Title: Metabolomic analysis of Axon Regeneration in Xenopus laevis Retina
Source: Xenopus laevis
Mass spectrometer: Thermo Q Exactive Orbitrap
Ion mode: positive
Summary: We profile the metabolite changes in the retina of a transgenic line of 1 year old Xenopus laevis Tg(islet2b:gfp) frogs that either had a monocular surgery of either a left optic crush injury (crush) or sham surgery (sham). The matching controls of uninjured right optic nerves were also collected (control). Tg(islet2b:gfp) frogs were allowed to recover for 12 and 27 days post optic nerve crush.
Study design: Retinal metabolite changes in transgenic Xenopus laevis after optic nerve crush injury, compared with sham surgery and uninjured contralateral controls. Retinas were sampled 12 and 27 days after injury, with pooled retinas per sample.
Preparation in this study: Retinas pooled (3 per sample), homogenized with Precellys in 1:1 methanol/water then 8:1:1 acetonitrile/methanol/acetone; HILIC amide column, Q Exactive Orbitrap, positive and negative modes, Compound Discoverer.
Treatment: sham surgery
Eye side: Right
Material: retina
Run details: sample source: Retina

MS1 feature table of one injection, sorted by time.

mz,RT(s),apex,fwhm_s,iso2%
483.2472,23,6.2e5,3,24
437.2346,23,6.2e5,3,-
581.3644,23,5.9e5,3,-
742.4483,23,5.8e5,3,22
719.3517,23,5.6e5,3,-
506.3233,23,5.4e5,3,33
509.2863,23,5.4e5,3,-
240.1800,23,5.2e5,3,-
95.0607,23,5.2e5,3,-
685.3908,23,5.1e5,3,-
81.0452,23,5.0e5,3,-
104.1090,23,5.0e5,5,-
366.2913,23,4.9e5,3,29
130.1589,23,4.7e5,3,-
462.2968,23,4.6e5,3,-
520.3314,23,4.5e5,3,-
615.3256,23,4.5e5,3,22
571.2994,23,4.4e5,3,-
111.0918,23,4.2e5,3,-
416.2844,23,4.1e5,3,-
516.3882,23,4.1e5,3,-
372.2583,23,4.1e5,3,-
497.2347,23,4.0e5,3,-
123.0791,23,3.8e5,3,-
285.3270,23,3.7e5,5,-
336.2735,23,3.7e5,3,-
205.1907,23,3.7e5,3,-
371.0913,23,3.6e5,3,-
368.4241,23,3.6e5,3,-
182.1900,23,3.5e5,3,-
313.3204,23,3.5e5,3,-
183.1619,23,3.5e5,5,-
465.2602,23,3.4e5,4,-
100.1123,23,3.3e5,3,-
174.1485,23,3.3e5,5,-
625.3906,23,3.3e5,3,-
481.2610,23,3.3e5,3,-
763.3777,23,3.3e5,6,-
428.3358,23,3.2e5,3,-
338.2600,23,3.1e5,3,-
108.0809,23,3.1e5,3,-
550.3492,23,3.1e5,3,48
115.1230,23,3.0e5,3,-
541.2608,23,2.9e5,4,-
830.5009,23,2.9e5,5,-
285.2894,23,2.9e5,3,-
250.2008,23,2.8e5,5,-
499.2209,23,2.8e5,3,-
127.1229,23,2.8e5,3,-
374.3408,23,2.8e5,4,-
296.2424,23,2.7e5,4,-
121.0163,23,2.7e5,3,-
545.2444,23,2.7e5,4,-
136.1119,23,2.7e5,3,-
91.0545,23,2.7e5,3,-
434.2657,23,2.7e5,3,-
368.3513,23,2.6e5,6,-
405.2601,23,2.6e5,3,-
560.4142,23,2.6e5,3,-
387.0861,23,2.5e5,4,-
425.2863,23,2.5e5,4,-
312.3616,23,2.5e5,3,-
228.2317,23,2.4e5,3,-
729.4166,23,2.4e5,4,-
106.0653,23,2.4e5,5,-
258.2785,23,2.3e5,3,-
101.1076,23,2.3e5,4,-
786.4743,23,2.3e5,3,-
148.0965,23,2.2e5,3,-
460.3103,23,2.2e5,5,-
117.1023,23,2.2e5,4,-
97.0763,23,2.2e5,3,-
669.4163,23,2.1e5,3,-
210.1331,23,2.1e5,7,-
400.3046,23,2.1e5,3,-
71.0820,23,2.0e5,3,-
752.5134,23,2.0e5,3,-
254.2836,23,2.0e5,4,-
94.0654,23,1.9e5,3,-
326.2527,23,1.9e5,3,-
713.4427,23,1.9e5,3,-
222.1695,23,1.9e5,5,-
773.4422,23,1.9e5,5,-
280.2993,23,1.8e5,3,-
114.0663,23,1.8e5,5,-
104.1355,23,1.8e5,9,-
604.4400,23,1.8e5,3,-
104.1047,23,1.7e5,5,-
594.3753,23,1.7e5,3,-
81.9883,23,1.7e5,3,-
638.4012,23,1.7e5,5,-
172.1692,23,1.7e5,4,-
512.4142,23,1.5e5,3,-
394.3223,23,1.5e5,8,-
455.1948,23,1.5e5,6,-
87.7152,23,1.5e5,5,-
90.0917,23,1.4e5,6,-
661.3483,23,1.4e5,8,-
747.4032,23,1.3e5,5,-
209.2008,23,1.3e5,5,-
